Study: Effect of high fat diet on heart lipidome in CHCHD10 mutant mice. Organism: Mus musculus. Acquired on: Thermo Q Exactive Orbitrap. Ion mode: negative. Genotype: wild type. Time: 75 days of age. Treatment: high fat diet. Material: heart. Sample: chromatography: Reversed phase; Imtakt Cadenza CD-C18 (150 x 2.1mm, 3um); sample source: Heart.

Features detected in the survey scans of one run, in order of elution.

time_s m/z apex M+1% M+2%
8 231.9321 2.4e5 - -
8 834.5312 1.3e5 57 -
10 494.7909 1.1e5 19 47
10 465.7875 7.3e4 - -
10 348.8599 7.2e4 - -
11 249.9786 4.5e5 4 -
11 235.9265 3.8e5 - -
11 225.8978 1.2e5 - -
11 239.9499 1.0e5 - -
11 656.7169 7.7e4 - -
11 252.9168 6.1e4 - -
11 673.7069 6.0e4 36 -
11 266.9689 5.7e4 - -
11 239.9037 5.7e4 - -
11 227.8949 5.1e4 - -
12 558.7187 5.2e4 25 -
14 232.7643 1.5e5 - -
14 484.7904 1.2e5 - -
14 234.7619 1.1e5 - -
14 335.8625 9.6e4 - -
14 230.7667 8.3e4 - -
14 468.8180 6.4e4 - -
14 355.8500 6.2e4 - -
14 340.8547 4.9e4 - -
15 207.9189 9.2e4 - -
16 336.8594 4.2e5 - -
16 307.8567 2.1e5 - -
16 353.8494 1.3e5 - -
16 482.7903 1.0e5 - -
16 324.8468 8.1e4 - -
16 334.8643 7.2e4 - -
16 453.7873 7.1e4 - -
16 308.8651 5.6e4 - -
17 554.7206 8.2e4 29 98
17 476.7770 7.3e4 22 57
17 297.8278 6.3e4 - -
19 466.8175 1.3e5 - -
20 326.8306 1.0e5 13 32
20 521.7748 5.1e4 22 -
21 320.8869 1.3e5 - -
21 241.8995 8.9e4 - -
26 214.8805 8.6e4 - -
101 304.9148 8.8e4 - -
107 696.0457 5.4e4 - -
108 628.0577 3.0e5 21 11
108 670.0497 1.3e5 - -
108 690.0288 8.0e4 25 -
108 587.0320 6.8e4 - -
108 676.0670 6.5e4 - -
108 806.1341 6.1e4 - -
108 650.0677 5.9e4 44 -
108 658.9876 5.5e4 48 -
108 708.0028 4.9e4 - -
109 613.1410 4.4e5 19 -
109 560.0811 1.5e5 - -
109 339.2006 9.7e4 20 -
109 629.1361 9.7e4 - -
109 639.0083 7.9e4 63 -
109 507.0844 7.7e4 - -
109 989.3226 7.6e4 53 -
109 297.1536 7.0e4 - -
109 248.9223 6.1e4 - -
109 1035.3293 6.0e4 - -
109 618.0871 5.9e4 - -
109 405.0744 5.2e4 - -
109 588.0767 4.9e4 - -
111 314.0193 5.5e5 - -
111 303.0331 5.4e5 10 8
111 336.0167 5.3e5 - -
111 533.1065 3.8e5 20 -
111 665.2162 3.1e5 26 -
111 611.1461 3.1e5 24 -
111 270.0294 2.6e5 - -
111 231.9320 2.6e5 - -
111 542.0707 2.4e5 20 -
111 239.0347 2.2e5 - -
111 445.0539 2.1e5 13 -
111 572.1157 2.0e5 - -
111 536.1154 1.9e5 - -
111 711.2218 1.9e5 - -
111 280.0136 1.8e5 - -
111 311.1694 1.7e5 16 -
111 827.2695 1.7e5 42 -
111 325.1850 1.6e5 - -
111 370.0454 1.6e5 - -
111 325.0154 1.4e5 - -
111 571.1311 1.4e5 17 -
111 662.1590 1.4e5 29 -
111 290.1728 1.2e5 - -
111 421.0762 1.1e5 - -
111 587.1261 9.7e4 - -
111 662.1040 8.3e4 - -
111 540.0549 8.1e4 - -
111 560.1409 7.0e4 - -
111 1466.9759 6.9e4 30 -
111 428.0273 6.7e4 - -
111 369.0431 6.1e4 - -
111 351.0592 6.0e4 - -
111 782.1358 5.9e4 - -
111 728.1539 5.0e4 - -
112 300.0397 4.2e5 - -
112 362.0514 3.9e5 12 -
112 254.0344 3.9e5 - -
112 298.0243 3.7e5 - -
112 259.0227 3.5e5 - -
112 308.0993 3.1e5 12 -
112 325.1079 2.9e5 - -
112 323.0291 2.8e5 - -
112 236.0238 2.5e5 - -
112 300.0495 1.9e5 - -
112 289.0335 1.7e5 - -
112 322.0451 1.5e5 - -
112 304.0789 1.4e5 - -
112 360.0721 1.4e5 - -
112 376.0669 1.4e5 - -
112 225.0997 1.4e5 - -
112 253.0504 1.3e5 - -
112 582.1922 1.2e5 - -
112 374.0875 1.0e5 - -
112 331.0503 9.6e4 - -
112 252.0188 9.6e4 - -
112 230.1513 9.2e4 - -
112 241.0122 8.9e4 - -
112 595.1433 8.3e4 - -
112 448.1145 7.7e4 - -
112 274.1778 7.2e4 - -
112 272.0545 6.4e4 - -
112 258.0387 5.8e4 - -
112 344.0770 5.7e4 - -
112 1266.9880 5.5e4 - -
112 480.0942 5.2e4 - -
112 315.0334 4.8e4 - -
113 229.0120 5.0e5 - -
113 549.1684 4.8e5 23 -
113 383.1148 3.0e5 - -
113 503.1627 1.4e5 - -
113 378.0973 8.6e4 - -
113 437.0104 5.6e4 - -
114 369.0223 3.2e5 - -
114 414.0440 2.5e5 13 -
114 302.1016 2.1e5 - -
114 624.0531 1.8e5 - -
114 430.0185 1.7e5 - -
114 248.9608 1.6e5 - -
114 263.0977 1.3e5 - -
114 274.0575 1.2e5 - -
114 633.1292 1.2e5 - -
114 296.9997 1.0e5 - -
114 644.0319 8.6e4 - -
115 384.9964 3.7e5 - -
115 387.1151 2.6e5 - -
115 264.9349 2.5e5 - -
115 280.9088 2.3e5 - -
115 257.0436 2.2e5 - -
115 341.1094 1.7e5 - -
115 364.8701 1.5e5 - -
115 214.0488 1.3e5 - -
115 296.8829 1.1e5 - -
115 244.0466 1.1e5 - -
115 236.0155 1.0e5 - -
115 373.9725 9.8e4 - -
115 328.0592 9.0e4 - -
115 202.0361 8.4e4 - -
115 297.0115 6.3e4 - -
116 265.0480 6.1e5 - -
116 309.1131 5.1e5 - -
116 284.0416 4.9e5 - -
116 256.0469 4.9e5 - -
116 251.0324 3.7e5 - -
116 343.9440 2.8e5 - -
116 241.9607 2.2e5 - -
116 302.0524 2.0e5 - -
116 365.9729 1.8e5 - -
116 218.9947 1.7e5 - -
116 413.0844 1.6e5 - -
116 427.9055 1.6e5 - -
116 333.9153 1.5e5 - -
116 219.9787 1.5e5 - -
116 344.0329 1.5e5 - -
116 206.1036 1.5e5 - -
116 282.0114 1.4e5 - -
116 270.0624 1.2e5 - -
116 382.1011 1.0e5 - -
116 299.0973 9.5e4 - -
116 230.0074 8.5e4 - -
116 472.1805 8.4e4 - -
116 346.0348 6.4e4 - -
118 298.1140 5.5e5 - -
118 275.9563 5.5e5 - -
118 346.9726 5.2e5 - -
118 418.8698 4.5e5 - -
118 359.9181 3.9e5 - -
118 350.9918 3.5e5 - -
118 283.1139 3.5e5 - -
118 399.1001 3.5e5 - -
118 315.0250 3.3e5 - -
118 352.1223 3.3e5 - -
118 379.0828 3.3e5 - -
118 229.0234 3.2e5 - -
118 222.0985 3.1e5 - -
118 346.9340 3.1e5 - -
118 286.0607 2.8e5 - -
118 349.8894 2.8e5 - -
118 420.8667 2.7e5 - -
118 366.9655 2.7e5 - -
118 497.9886 2.6e5 - -
118 203.9948 2.6e5 - -
118 444.9822 2.6e5 - -
118 362.9081 2.6e5 - -
118 281.0219 2.5e5 - -
118 404.9306 2.4e5 - -
118 224.9592 2.4e5 - -
118 476.0063 2.2e5 - -
118 251.9896 2.2e5 - -
118 314.0878 2.1e5 - -
118 412.9248 2.1e5 - -
118 510.0120 2.1e5 - -
118 325.1257 2.1e5 - -
118 518.9143 2.0e5 - -
118 434.9534 1.9e5 - -
118 443.8795 1.9e5 - -
118 583.8380 1.9e5 - -
118 522.8886 1.9e5 - -
118 352.9888 1.8e5 - -
118 494.7994 1.8e5 - -
118 528.9432 1.7e5 - -
118 290.0347 1.6e5 - -
118 506.9145 1.6e5 - -
118 505.9742 1.6e5 - -
118 257.9348 1.6e5 - -
118 402.8956 1.6e5 - -
118 414.9602 1.5e5 - -
118 365.9913 1.5e5 - -
118 316.9829 1.4e5 - -
118 250.0209 1.4e5 - -
118 335.0181 1.4e5 - -
118 464.8962 1.4e5 - -
118 375.8916 1.4e5 - -
118 494.0374 1.4e5 - -
118 370.9399 1.3e5 - -
118 455.1026 1.2e5 - -
118 512.8599 1.2e5 - -
118 269.0549 1.2e5 - -
118 429.0083 1.2e5 - -
118 502.9840 1.2e5 - -
118 493.0532 1.1e5 - -
118 332.9565 1.0e5 - -
118 381.9655 6.7e4 - -
119 258.0751 6.0e5 - -
119 509.9046 5.5e5 - -
119 347.1131 5.4e5 - -
119 360.9109 5.0e5 - -
119 306.0769 4.9e5 - -
119 357.0895 4.4e5 - -
119 299.0880 4.4e5 - -
119 279.0276 4.3e5 - -
119 419.0220 4.2e5 - -
119 295.0009 4.2e5 - -
119 543.0158 4.1e5 - -
119 472.0550 3.9e5 - -
119 517.9367 3.8e5 - -
119 406.9380 3.7e5 - -
119 488.0032 3.7e5 - -
119 451.9464 3.7e5 - -
119 438.9273 3.7e5 - -
119 525.8786 3.5e5 - -
119 251.0180 3.4e5 - -
119 480.8695 3.4e5 - -
119 256.0596 3.3e5 - -
119 569.9077 3.1e5 - -
119 493.9695 3.1e5 - -
119 345.0976 3.0e5 - -
119 354.9659 3.0e5 - -
119 358.0930 2.9e5 - -
119 547.9258 2.9e5 - -
119 553.9330 2.8e5 - -
119 603.0012 2.8e5 - -
119 493.9310 2.8e5 - -
119 452.1386 2.8e5 - -
119 513.9620 2.8e5 - -
119 328.9630 2.7e5 - -
119 361.0205 2.7e5 - -
119 424.0561 2.7e5 - -
119 491.9806 2.7e5 - -
119 295.0306 2.6e5 - -
119 410.1277 2.6e5 - -
119 614.9169 2.6e5 - -
119 654.9043 2.2e5 - -
119 740.0120 2.2e5 - -
119 523.9917 2.2e5 - -
119 515.9594 2.2e5 - -
119 422.9535 2.2e5 - -
119 338.9916 2.1e5 - -
119 585.8818 2.0e5 - -
119 260.0722 2.0e5 - -
119 434.9966 2.0e5 - -
119 267.9634 1.9e5 - -
119 428.8987 1.9e5 - -
119 581.8407 1.9e5 - -
119 501.9632 1.9e5 - -
119 721.9607 1.9e5 - -
119 390.9633 1.9e5 - -
119 587.0279 1.9e5 - -
119 471.9870 1.8e5 - -
119 454.9015 1.8e5 - -
119 337.0536 1.8e5 - -
119 533.9117 1.8e5 - -
119 430.8960 1.8e5 - -
119 455.0299 1.7e5 - -
119 420.9054 1.7e5 - -
119 376.0088 1.6e5 - -
119 238.0724 1.6e5 - -
119 446.0847 1.6e5 - -
119 508.0175 1.6e5 - -
119 499.9855 1.5e5 - -
119 345.0465 1.5e5 - -
119 450.9273 1.4e5 - -
119 479.9537 1.4e5 - -
119 504.0866 1.3e5 - -
119 490.0004 8.7e4 - -
119 348.9706 7.0e4 - -
119 565.9764 7.0e4 - -
119 496.8437 5.6e4 - -
120 268.0707 5.8e5 - -
120 577.0407 5.7e5 - -
120 256.0499 5.4e5 - -
120 336.0915 5.4e5 - -
120 385.1482 5.1e5 - -
120 498.0321 5.0e5 - -
120 440.0290 4.9e5 - -
120 456.0028 4.6e5 - -
120 593.0150 4.4e5 20 -
120 362.1206 4.3e5 - -
120 521.0339 4.2e5 - -
120 505.1066 4.2e5 - -
120 499.0516 4.0e5 - -
120 420.1255 3.9e5 - -
120 680.0741 3.8e5 - -
120 543.0623 3.7e5 - -
120 565.0457 3.6e5 - -
120 503.9769 3.5e5 - -
120 298.0701 3.5e5 - -
120 630.1212 3.4e5 - -
120 422.9119 3.3e5 - -
120 471.0712 3.2e5 - -
120 330.0698 3.1e5 - -
120 452.0828 3.0e5 - -
120 343.0035 2.9e5 - -
120 650.9748 2.9e5 - -
120 371.1324 2.7e5 - -
120 759.9170 2.6e5 - -
120 531.9518 2.6e5 - -
120 285.1128 2.5e5 - -
120 327.0299 2.4e5 - -
120 662.0227 2.4e5 - -
120 477.9957 2.3e5 - -
120 599.0709 2.3e5 - -
120 225.0619 2.3e5 - -
120 412.1591 2.3e5 - -
120 411.9929 2.2e5 - -
120 514.0056 2.2e5 - -
120 242.0794 2.2e5 - -
120 702.0557 2.2e5 - -
120 396.0191 2.0e5 - -
120 509.0264 2.0e5 - -
120 482.0588 1.9e5 - -
120 509.9432 1.8e5 - -
120 348.1051 1.7e5 - -
120 376.9947 1.7e5 - -
120 403.0479 1.7e5 - -
120 510.0308 1.6e5 - -
120 581.9934 1.6e5 - -
120 432.0883 1.5e5 - -
120 628.9899 1.5e5 - -
120 566.0190 1.4e5 - -
120 310.1261 9.7e4 - -
120 613.0174 8.8e4 - -
120 311.0141 7.8e4 - -
120 273.1458 6.4e4 - -
121 293.0496 6.1e5 - -
121 289.0680 5.4e5 16 -
121 535.1550 4.5e5 24 -
121 372.1050 3.1e5 - -
121 398.1435 2.8e5 - -
121 573.1109 2.7e5 - -
121 329.0858 2.7e5 - -
121 387.0327 2.5e5 - -
121 407.0991 2.3e5 - -
121 451.0990 2.1e5 - -
121 221.9844 1.7e5 - -
121 236.4783 1.7e5 - -
121 520.0600 1.6e5 - -
121 280.0114 1.5e5 - -
121 775.8897 1.4e5 - -
121 755.9864 1.3e5 - -
121 550.0027 1.2e5 - -
121 618.9773 1.2e5 - -
121 724.0385 9.7e4 - -
122 316.0345 3.9e5 - -
122 265.0195 3.4e5 - -
